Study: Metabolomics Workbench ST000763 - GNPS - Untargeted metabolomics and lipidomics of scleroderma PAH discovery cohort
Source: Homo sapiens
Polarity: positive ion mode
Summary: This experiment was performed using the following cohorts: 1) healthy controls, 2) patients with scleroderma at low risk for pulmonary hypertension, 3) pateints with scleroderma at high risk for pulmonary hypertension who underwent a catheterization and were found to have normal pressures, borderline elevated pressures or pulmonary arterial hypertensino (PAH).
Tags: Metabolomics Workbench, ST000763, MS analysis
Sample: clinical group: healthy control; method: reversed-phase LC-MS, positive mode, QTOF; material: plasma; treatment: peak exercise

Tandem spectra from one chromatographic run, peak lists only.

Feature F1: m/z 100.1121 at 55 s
mass_to_charge <- c(53.042, 55.058, 83.087, 100.114)
I <- c(4, 100, 67, 56)

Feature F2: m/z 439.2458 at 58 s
mass_to_charge <- c(100.112, 111.046, 119.086, 133.064, 171.104, 261.113, 263.130, 305.172, 403.318, 439.249)
I <- c(4, 6, 93, 17, 4, 59, 6, 7, 7, 100)

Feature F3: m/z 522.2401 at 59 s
mass_to_charge <- c(105.070, 260.992, 265.105, 337.023, 385.164, 393.085, 437.190, 449.148, 505.222, 522.244)
I <- c(8, 5, 6, 12, 5, 41, 4, 100, 55, 52)

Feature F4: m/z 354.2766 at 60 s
mass_to_charge <- c(88.076, 88.113, 98.984, 155.047, 211.110, 267.172, 354.275)
I <- c(8, 100, 6, 3, 4, 11, 37)

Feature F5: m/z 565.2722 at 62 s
mass_to_charge <- c(59.066, 105.076, 280.123, 299.217, 437.198, 505.124, 505.253, 505.319, 548.266, 563.496)
I <- c(17, 15, 33, 13, 23, 28, 31, 100, 23, 18)

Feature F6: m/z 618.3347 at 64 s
mass_to_charge <- c(100.111, 399.189, 499.145, 500.159, 519.223, 519.246, 545.147, 557.160, 559.167, 618.340)
I <- c(6, 2, 2, 3, 4, 4, 3, 2, 21, 100)

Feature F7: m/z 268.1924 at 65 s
mass_to_charge <- c(57.073, 80.975, 98.985, 99.989, 155.047, 156.049, 211.109, 212.112)
I <- c(1, 5, 100, 2, 14, 7, 7, 14)

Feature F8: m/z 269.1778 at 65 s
mass_to_charge <- c(80.974, 82.980, 98.985, 100.989, 155.046, 156.051, 157.051, 212.111, 213.114, 269.177)
I <- c(7, 3, 92, 100, 9, 11, 21, 11, 30, 48)

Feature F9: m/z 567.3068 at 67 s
mass_to_charge <- c(233.094, 267.177, 289.154, 301.077, 301.140, 447.144, 507.157, 549.210, 567.306)
I <- c(3, 1, 35, 1, 100, 1, 2, 2, 38)

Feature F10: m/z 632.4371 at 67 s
mass_to_charge <- c(100.113, 155.047, 211.110, 267.172, 366.277, 632.445)
I <- c(20, 2, 3, 15, 100, 4)

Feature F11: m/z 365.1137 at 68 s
mass_to_charge <- c(99.093, 118.924, 136.931, 180.075, 192.991, 196.951, 249.054, 253.013, 264.144, 309.080)
I <- c(28, 22, 100, 9, 27, 56, 15, 49, 7, 46)

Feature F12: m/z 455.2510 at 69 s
mass_to_charge <- c(59.063, 100.112, 119.087, 133.066, 334.970, 397.205, 401.344, 419.348, 437.361, 455.253)
I <- c(51, 1, 4, 1, 1, 1, 2, 2, 1, 100)
